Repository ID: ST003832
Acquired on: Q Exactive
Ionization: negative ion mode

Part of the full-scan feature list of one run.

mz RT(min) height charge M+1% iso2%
239.017 10.38 4.6e4 - - -
487.022 10.38 4.4e4 - - -
247.031 10.40 5.2e5 - - -
405.030 10.40 1.8e5 - - -
441.051 10.40 2.9e5 1 18 -
755.082 10.40 1.5e5 - - -
290.100 10.40 7.1e4 - - -
82.030 10.40 6.7e4 - - -
180.990 10.40 5.4e4 - - -
125.036 10.40 4.7e4 - - -
124.020 10.40 4.5e4 - - -
208.986 10.40 4.5e4 - - -
228.052 10.40 4.4e4 - - -
457.025 10.40 3.7e4 - - -
423.041 10.43 4.1e5 - - -
191.012 10.43 1.8e5 - - -
152.981 10.43 1.7e5 - - -
231.052 10.43 1.6e5 - - -
191.013 10.43 1.6e5 - - -
112.012 10.43 1.4e5 - - -
147.078 10.43 6.5e4 - - -
160.026 10.43 5.6e4 - - -
116.072 10.43 4.5e4 - - -
422.077 10.43 3.9e4 1 15 -
241.218 10.43 3.9e4 - - -
371.048 10.45 6.8e4 - - -
313.005 10.45 5.6e4 - - -
207.052 10.45 5.3e4 - - -
439.014 10.45 4.8e4 - - -
112.004 10.45 4.4e4 - - -
424.043 10.48 2.0e5 - - -
281.029 10.48 8.5e4 - - -
88.041 10.48 5.5e4 - - -
112.988 10.50 5.3e5 - - -
407.029 10.50 5.2e5 1 13 -
441.070 10.50 3.5e5 1 17 7
175.018 10.50 3.0e5 - - -
248.974 10.50 2.7e5 - - -
406.033 10.50 1.6e5 - - -
209.020 10.50 9.0e4 - - -
175.036 10.50 8.4e4 - - -
147.024 10.50 8.2e4 - - -
137.034 10.50 7.1e4 - - -
417.053 10.50 7.0e4 1 11 -
455.086 10.50 7.0e4 - - -
249.026 10.50 6.5e4 - - -
251.018 10.50 5.8e4 - - -
415.038 10.50 4.5e4 - - -
123.057 10.50 4.5e4 - - -
220.179 10.50 4.4e4 - - -
154.088 10.50 4.0e4 - - -
279.054 10.52 4.4e4 - - -
318.053 10.52 4.0e4 - - -
164.029 10.53 1.1e5 - - -
439.036 10.53 4.0e4 - - -
162.013 10.53 4.0e4 - - -
228.997 10.55 2.1e5 - - -
421.025 10.55 1.3e5 1 29 96
399.043 10.55 7.3e4 - - -
489.994 10.55 6.3e4 - - -
443.006 10.55 5.7e4 - - -
231.028 10.55 4.0e4 - - -
381.006 10.55 3.8e4 - - -
437.020 10.57 8.0e4 1 19 -
372.972 10.58 6.1e4 - - -
229.012 10.58 5.7e4 - - -
124.041 10.58 4.0e4 - - -
127.015 10.58 3.9e4 - - -
390.983 10.60 6.1e4 - - -
342.077 10.61 5.5e4 - - -
220.179 10.61 5.1e4 - - -
109.041 10.61 4.8e4 - - -
147.024 10.61 4.6e4 - - -
140.036 10.61 4.3e4 - - -
459.002 10.61 3.8e4 - - -
175.089 10.63 1.3e5 - - -
321.047 10.63 9.4e4 - - -
141.031 10.63 5.2e4 - - -
382.551 10.63 4.8e4 - - -
866.130 10.63 4.6e4 - - -
74.994 10.63 4.0e4 - - -
243.099 10.63 3.8e4 - - -
76.970 10.66 2.7e5 - - -
261.110 10.66 2.2e5 1 10 -
174.962 10.66 1.3e5 - - -
380.048 10.66 9.9e4 - - -
398.059 10.66 7.3e4 - - -
179.048 10.66 7.1e4 - - -
191.091 10.66 5.5e4 - - -
129.092 10.66 5.1e4 - - -
121.041 10.66 4.2e4 - - -
175.017 10.68 3.1e5 - - -
83.014 10.68 2.8e5 - - -
185.021 10.68 1.3e5 - - -
355.053 10.68 7.0e4 - - -
394.068 10.68 6.2e4 - - -
134.047 10.68 6.1e4 - - -
175.010 10.68 4.7e4 - - -
317.017 10.68 4.1e4 - - -
175.019 10.71 2.9e5 - - -
141.020 10.71 1.2e5 - - -
172.959 10.71 6.8e4 - - -
324.066 10.71 6.0e4 - - -
123.009 10.71 4.2e4 - - -
358.048 10.73 3.0e5 - - -
373.040 10.73 2.2e5 - - -
318.053 10.73 1.9e5 - - -
279.054 10.73 1.7e5 - - -
311.063 10.73 1.0e5 - - -
349.059 10.73 3.7e4 - - -
201.038 10.73 2.6e5 - - -
172.026 10.73 2.3e5 - - -
363.075 10.73 2.3e5 1 9 -
395.065 10.73 1.9e5 - - -
337.042 10.73 1.7e5 - - -
174.965 10.73 1.7e5 - - -
212.021 10.73 1.5e5 - - -
221.061 10.73 1.0e5 - - -
179.050 10.73 1.0e5 - - -
219.037 10.73 1.0e5 - - -
215.033 10.73 9.4e4 - - -
348.058 10.73 6.6e4 - - -
193.036 10.73 5.6e4 - - -
265.021 10.73 5.3e4 - - -
277.033 10.73 5.3e4 - - -
411.060 10.73 4.9e4 - - -
357.028 10.73 4.6e4 - - -
246.074 10.73 4.4e4 - - -
333.060 10.75 4.1e5 - - -
239.078 10.75 2.0e5 - - -
359.121 10.75 1.4e5 1 22 -
259.023 10.75 9.6e4 - - -
397.081 10.75 7.5e4 - - -
133.008 10.76 1.6e5 - - -
283.030 10.76 1.1e5 - - -
299.016 10.76 9.0e4 - - -
367.106 10.76 7.8e4 - - -
157.015 10.76 7.3e4 - - -
236.042 10.76 6.2e4 - - -
188.021 10.76 5.8e4 - - -
362.079 10.76 5.7e4 - - -
235.046 10.76 5.4e4 - - -
409.100 10.76 5.2e4 - - -
160.026 10.76 4.7e4 - - -
109.041 10.76 4.5e4 - - -
241.031 10.76 4.4e4 - - -
180.990 10.76 4.4e4 - - -
323.080 10.76 3.8e4 - - -
206.031 10.78 2.8e5 - - -
334.060 10.78 2.2e5 1 19 -
125.025 10.78 1.5e5 - - -
330.048 10.78 1.3e5 - - -
440.074 10.78 9.7e4 - - -
320.068 10.78 9.1e4 - - -
112.004 10.78 8.1e4 - - -
185.082 10.78 7.5e4 - - -
140.036 10.78 6.1e4 - - -
250.973 10.78 6.0e4 - - -
178.994 10.78 5.9e4 - - -
263.041 10.78 5.1e4 - - -
293.052 10.78 5.0e4 - - -
204.016 10.78 4.6e4 - - -
279.036 10.78 3.9e4 - - -
321.064 10.80 2.7e5 - - -
382.064 10.80 2.1e5 - - -
365.055 10.81 3.7e5 1 14 -
133.009 10.81 2.3e5 - - -
364.058 10.81 9.3e4 - - -
294.984 10.81 8.0e4 - - -
502.952 10.81 5.9e4 - - -
396.032 10.81 4.7e4 - - -
235.992 10.81 4.5e4 - - -
102.056 10.81 4.2e4 - - -
187.025 10.81 4.1e4 - - -
369.032 10.83 3.8e4 - - -
377.018 10.83 4.6e5 1 11 -
333.028 10.83 3.2e5 1 18 -
318.016 10.83 3.0e5 - - -
133.055 10.83 2.0e5 - - -
274.026 10.83 2.0e5 - - -
362.007 10.83 1.6e5 - - -
86.025 10.83 1.6e5 - - -
236.989 10.83 1.4e5 - - -
376.022 10.83 1.3e5 - - -
174.005 10.83 1.1e5 - - -
135.945 10.83 1.0e5 - - -
102.020 10.83 9.8e4 - - -
276.042 10.83 9.7e4 - - -
305.033 10.83 9.3e4 - - -
348.039 10.83 8.5e4 - - -
394.032 10.83 7.9e4 - - -
365.018 10.83 7.0e4 - - -
133.007 10.83 6.9e4 - - -
159.011 10.83 6.0e4 - - -
289.038 10.83 6.0e4 - - -
222.063 10.83 5.8e4 - - -
247.027 10.83 4.8e4 - - -
307.032 10.83 4.7e4 - - -
395.011 10.83 4.7e4 - - -
280.978 10.83 4.6e4 - - -
322.068 10.83 4.0e4 - - -
321.028 10.85 3.7e5 1 11 -
277.038 10.85 3.3e5 1 10 -
480.983 10.85 1.3e5 - - -
320.031 10.85 9.6e4 - - -
376.999 10.85 6.4e4 - - -
374.019 10.85 6.3e4 - - -
71.014 10.86 5.2e5 - - -
175.033 10.86 2.5e5 - - -
279.053 10.86 2.2e5 - - -
353.037 10.86 1.8e5 1 16 -
198.986 10.86 1.8e5 - - -
78.959 10.86 1.3e5 - - -
201.005 10.86 1.3e5 - - -
331.031 10.86 9.0e4 - - -
296.964 10.86 7.9e4 - - -
139.004 10.86 7.5e4 - - -
332.032 10.86 7.4e4 - - -
159.030 10.86 6.9e4 - - -
112.041 10.86 6.1e4 - - -
122.025 10.86 6.1e4 - - -
137.028 10.86 6.0e4 - - -
405.049 10.86 5.9e4 - - -
375.020 10.86 5.7e4 - - -
553.086 10.86 5.5e4 - - -
169.099 10.86 5.4e4 - - -
127.040 10.86 5.3e4 - - -
383.067 10.86 5.2e4 - - -
350.055 10.86 5.0e4 - - -
224.979 10.86 4.7e4 - - -
146.025 10.86 4.6e4 - - -
463.074 10.86 4.6e4 - - -
350.074 10.86 4.2e4 - - -
398.980 10.86 4.0e4 - - -
337.083 10.86 3.9e4 - - -
445.055 10.88 6.6e4 - - -
319.068 10.88 4.9e4 - - -
133.019 10.88 1.6e5 - - -
133.022 10.88 8.0e4 - - -
157.087 10.88 7.6e4 - - -
392.029 10.88 6.9e4 - - -
153.020 10.88 6.9e4 - - -
273.073 10.88 5.4e4 - - -
137.941 10.88 5.1e4 - - -
159.067 10.88 4.8e4 - - -
315.017 10.88 3.9e4 - - -
314.966 10.88 3.8e4 - - -
303.036 10.90 7.3e4 1 26 -
229.036 10.91 9.9e4 - - -
158.010 10.91 8.3e4 - - -
175.088 10.91 7.0e4 - - -
109.041 10.91 4.7e4 - - -
174.947 10.91 4.2e4 - - -
87.045 10.91 4.1e4 - - -
318.048 10.93 1.9e5 - - -
379.069 10.93 1.7e5 - - -
465.090 10.93 1.5e5 1 22 -
321.047 10.93 3.5e5 - - -
395.029 10.93 3.2e5 - - -
168.991 10.93 2.0e5 - - -
507.081 10.93 7.1e4 - - -
407.009 10.93 5.0e4 - - -
123.057 10.93 4.1e4 - - -
507.044 10.93 4.0e4 - - -
326.974 10.95 5.7e4 - - -
390.037 10.96 5.3e5 - - -
81.046 10.96 8.6e4 - - -
703.996 10.96 7.9e4 - - -
549.939 10.96 5.0e4 1 46 -
140.036 10.96 4.2e4 - - -
118.015 10.96 4.0e4 - - -
647.920 10.96 3.9e4 - - -
394.044 10.96 3.8e4 - - -
348.027 10.98 4.0e5 - - -
406.033 10.98 1.6e5 - - -
424.042 10.98 1.4e5 - - -
404.030 10.98 5.3e4 - - -
537.055 10.98 1.5e5 - - -
188.982 10.98 1.5e5 - - -
170.994 10.98 7.9e4 - - -
382.994 10.98 6.1e4 - - -
322.051 10.98 5.9e4 - - -
249.062 10.98 5.1e4 - - -
426.983 11.00 1.1e5 - - -
91.022 11.01 1.4e5 - - -
289.033 11.01 1.3e5 - - -
310.989 11.01 1.2e5 - - -
424.054 11.01 8.6e4 - - -
389.018 11.01 6.7e4 - - -
625.938 11.01 6.5e4 - - -
278.952 11.01 6.4e4 - - -
325.042 11.01 4.9e4 - - -
242.177 11.01 4.7e4 - - -
244.986 11.01 3.9e4 - - -
589.981 11.01 3.7e4 - - -
516.975 11.03 2.5e5 1 22 -
543.937 11.03 4.3e4 - - -
539.070 11.03 8.4e4 - - -
158.083 11.03 7.3e4 - - -
563.937 11.03 7.1e4 - - -
331.495 11.03 6.5e4 - - -
88.041 11.03 6.2e4 - - -
233.011 11.03 5.4e4 - - -
506.289 11.03 5.3e4 - - -
381.039 11.03 5.2e4 - - -
247.046 11.03 4.6e4 - - -
293.486 11.03 4.6e4 - - -
440.999 11.03 4.3e4 - - -
453.071 11.03 3.7e4 - - -
78.959 11.06 3.5e5 - - -
587.981 11.06 2.4e5 1 25 -
545.969 11.06 2.3e5 1 21 -
423.263 11.06 1.4e5 - - -
281.464 11.06 8.4e4 - - -
965.990 11.06 6.3e4 - - -
438.058 11.06 5.9e4 - - -
505.688 11.06 5.3e4 - - -
264.977 11.06 5.1e4 - - -
422.264 11.06 4.6e4 - - -
239.004 11.06 4.3e4 - - -
558.914 11.08 6.5e4 - - -
264.474 11.08 5.0e5 - - -
207.004 11.08 4.6e5 - - -
158.925 11.08 1.6e5 - - -
570.966 11.08 1.3e5 - - -
351.028 11.08 9.2e4 - - -
497.056 11.08 7.4e4 - - -
246.019 11.08 4.4e4 - - -
536.959 11.10 5.5e4 - - -
72.993 11.11 3.6e5 - - -
422.784 11.11 1.9e5 - - -
424.056 11.11 1.9e5 - - -
101.005 11.11 1.6e5 - - -
217.036 11.11 1.2e5 - - -
81.779 11.11 1.1e5 - - -
421.804 11.11 8.6e4 - - -
233.031 11.11 7.7e4 - - -
238.979 11.11 7.5e4 - - -
535.038 11.11 6.6e4 - - -
561.911 11.11 6.3e4 - - -
439.986 11.13 3.4e5 1 21 -
423.113 11.13 7.6e4 - - -
71.014 11.13 5.0e5 - - -
367.487 11.13 4.8e5 2 43 -
423.062 11.13 3.8e5 - - -
228.985 11.13 2.4e5 - - -
138.038 11.13 2.3e5 - - -
392.904 11.13 2.0e5 - - -
423.070 11.13 2.0e5 - - -
244.962 11.13 1.4e5 - - -
86.001 11.13 1.3e5 - - -
261.026 11.13 8.1e4 - - -
423.269 11.13 5.6e4 - - -
289.116 11.15 7.5e4 - - -
154.999 11.16 3.0e5 - - -
89.006 11.16 2.3e5 - - -
713.506 11.16 1.4e5 - - -
308.052 11.16 1.1e5 - - -
282.021 11.18 1.5e5 - - -
649.010 11.18 1.3e5 - - -
422.052 11.18 1.0e5 - - -
423.996 11.18 7.7e4 - - -
135.014 11.18 4.9e5 - - -
134.048 11.18 3.9e5 - - -
422.800 11.18 3.1e5 - - -
306.052 11.18 1.9e5 - - -
427.030 11.18 1.7e5 - - -
352.042 11.18 1.6e5 - - -
218.024 11.18 9.1e4 - - -
260.860 11.18 9.0e4 - - -
407.029 11.21 5.2e5 1 18 -
135.048 11.21 2.8e5 - - -
135.018 11.21 2.7e5 - - -
113.025 11.21 2.2e5 - - -
437.007 11.21 2.2e5 - - -
421.044 11.21 1.6e5 - - -
290.008 11.21 1.6e5 - - -
422.258 11.21 1.1e5 - - -
135.196 11.21 1.1e5 - - -
99.007 11.21 1.0e5 - - -
331.495 11.21 7.2e4 - - -
227.202 11.21 6.2e4 - - -
404.000 11.21 6.0e4 - - -
423.255 11.23 4.5e5 1 13 -
378.038 11.23 4.3e5 - - -
737.984 11.23 3.7e5 - - -
105.758 11.23 3.4e5 - - -
88.986 11.23 2.2e5 - - -
74.001 11.23 1.8e5 - - -
757.970 11.23 1.3e5 - - -
199.171 11.23 1.1e5 - - -
277.057 11.23 6.4e4 - - -
348.058 11.23 5.8e4 - - -
233.155 11.23 5.5e4 - - -
402.996 11.25 4.9e5 - - -
304.983 11.25 6.5e4 - - -
78.959 11.26 2.2e5 - - -
278.057 11.26 1.9e5 - - -
161.027 11.26 1.3e5 - - -
282.523 11.26 1.2e5 - - -
